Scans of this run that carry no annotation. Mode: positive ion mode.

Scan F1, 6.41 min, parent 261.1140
146.083 999
175.154 536
201.071 695
254.961 492
259.058 348

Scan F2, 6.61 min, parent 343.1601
105.036 151
163.041 100
163.076 999
164.080 90
217.073 40
265.247 34
301.216 32
310.135 45
319.025 19
341.104 46
341.264 198
341.336 33

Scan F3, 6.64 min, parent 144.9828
121.951 149
121.969 999
144.985 936

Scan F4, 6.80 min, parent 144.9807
87.046 130
103.947 101
118.080 85
121.968 599
131.964 125
144.980 999

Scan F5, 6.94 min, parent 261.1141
164.924 50
203.000 34
240.030 21
261.118 999

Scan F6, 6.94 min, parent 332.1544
133.088 67
148.989 88
149.062 999
150.061 43
295.196 45
311.931 33
315.129 88

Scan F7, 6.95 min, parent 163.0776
105.034 999

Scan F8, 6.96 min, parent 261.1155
158.981 999

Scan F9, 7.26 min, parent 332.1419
80.948 104
105.008 49
105.028 46
117.090 26
136.870 30
148.956 65
149.015 117
149.059 999
150.002 36
150.070 79
151.085 52
151.099 39
207.121 41
239.238 34
266.267 38
315.108 86
315.190 47

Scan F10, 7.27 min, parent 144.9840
103.944 38
121.943 219
121.970 349
131.965 31
144.985 999

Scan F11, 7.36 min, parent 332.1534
105.029 68
149.029 71
149.062 999
150.070 177
150.149 35
239.246 83
262.947 80
305.131 73
315.126 121

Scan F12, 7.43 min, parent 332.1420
91.057 70
125.056 61
149.027 62
149.059 999
150.055 212
151.069 83
153.893 23
176.813 27
315.096 124
316.133 148
330.170 46
330.209 58
330.234 61

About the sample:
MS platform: maXis
Sample: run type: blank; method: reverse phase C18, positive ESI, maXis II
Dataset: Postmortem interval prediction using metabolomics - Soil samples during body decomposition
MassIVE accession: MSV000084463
